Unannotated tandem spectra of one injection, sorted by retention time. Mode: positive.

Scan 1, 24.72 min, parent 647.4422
# strong (25-100%)
647.4421
# weak (0-5%)
226.9524 265.9627 304.9739 644.9455

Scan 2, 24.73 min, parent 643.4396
# strong (25-100%)
643.4385
# medium (5-25%)
129.9877 265.9630
# weak (0-5%)
304.9716 309.2792

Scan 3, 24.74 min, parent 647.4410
# strong (25-100%)
647.4419
# weak (0-5%)
129.9878 265.9634 304.9734 644.9433

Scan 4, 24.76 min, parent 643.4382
# strong (25-100%)
643.4372
# medium (5-25%)
129.9872 265.9618 304.9738 307.2641 309.2783
# weak (0-5%)
90.9766 226.9515

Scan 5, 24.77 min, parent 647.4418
# strong (25-100%)
647.4412
# weak (0-5%)
85.9980 226.9518 265.9630 304.9755 309.2789

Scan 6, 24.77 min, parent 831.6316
# strong (25-100%)
831.6304

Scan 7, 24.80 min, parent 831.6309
# strong (25-100%)
831.6310

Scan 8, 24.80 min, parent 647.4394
# strong (25-100%)
647.4416
# weak (0-5%)
129.9877 226.9523 265.9626 304.9760

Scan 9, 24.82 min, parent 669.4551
# strong (25-100%)
669.4555

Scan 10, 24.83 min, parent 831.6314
# strong (25-100%)
831.6318

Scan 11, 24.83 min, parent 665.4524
# strong (25-100%)
665.4525
# medium (5-25%)
307.2626 309.2791 663.4681

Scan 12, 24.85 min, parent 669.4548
# strong (25-100%)
669.4548
# weak (0-5%)
307.2646 309.2791

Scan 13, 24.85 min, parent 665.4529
# strong (25-100%)
665.4524
# medium (5-25%)
307.2641 309.2794 663.4648

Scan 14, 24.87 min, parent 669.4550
# strong (25-100%)
669.4550
# weak (0-5%)
307.2638 309.2783

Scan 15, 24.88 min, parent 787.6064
# strong (25-100%)
787.6055
# weak (0-5%)
669.4540

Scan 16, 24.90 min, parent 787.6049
# strong (25-100%)
787.6060

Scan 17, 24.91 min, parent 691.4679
# strong (25-100%)
691.4698
# medium (5-25%)
691.5493

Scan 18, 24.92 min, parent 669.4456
# strong (25-100%)
669.4557

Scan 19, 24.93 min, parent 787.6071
# strong (25-100%)
787.6063

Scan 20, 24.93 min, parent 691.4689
# strong (25-100%)
691.4692
# medium (5-25%)
691.5496

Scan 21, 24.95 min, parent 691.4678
# strong (25-100%)
691.4672
# weak (0-5%)
307.2640 309.2803

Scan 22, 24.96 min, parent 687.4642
# strong (25-100%)
309.2793 687.4643
# medium (5-25%)
307.2640

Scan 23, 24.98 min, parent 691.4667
# strong (25-100%)
691.4673
# weak (0-5%)
309.2782

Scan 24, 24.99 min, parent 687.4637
# strong (25-100%)
687.4651
# medium (5-25%)
307.2640 309.2789

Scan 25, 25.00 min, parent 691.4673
# strong (25-100%)
691.4676
# weak (0-5%)
307.2629 309.2784 688.9683 689.5530

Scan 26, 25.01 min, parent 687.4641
# strong (25-100%)
687.4650
# medium (5-25%)
307.2622 309.2788

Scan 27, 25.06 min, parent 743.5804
# strong (25-100%)
743.5801
# medium (5-25%)
265.9631
# weak (0-5%)
226.9513 713.4802

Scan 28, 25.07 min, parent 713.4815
# strong (25-100%)
713.4819
# medium (5-25%)
265.9630
# weak (0-5%)
129.9881 304.9709 309.2791

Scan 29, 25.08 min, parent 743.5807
# strong (25-100%)
743.5799
# medium (5-25%)
265.9626 713.4808
# weak (0-5%)
90.9764 226.9515

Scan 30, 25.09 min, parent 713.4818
# strong (25-100%)
713.4822
# weak (0-5%)
129.9882 265.9636 304.9731

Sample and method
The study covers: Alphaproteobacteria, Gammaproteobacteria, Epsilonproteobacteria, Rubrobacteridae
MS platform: maXis
Preparation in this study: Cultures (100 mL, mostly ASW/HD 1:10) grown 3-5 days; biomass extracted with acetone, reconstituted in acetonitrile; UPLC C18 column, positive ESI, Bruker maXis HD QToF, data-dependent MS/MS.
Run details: extract: acetone extract of biomass; material: bacterial cells; method: C18 reversed phase, positive ESI, maXis QToF
Dataset: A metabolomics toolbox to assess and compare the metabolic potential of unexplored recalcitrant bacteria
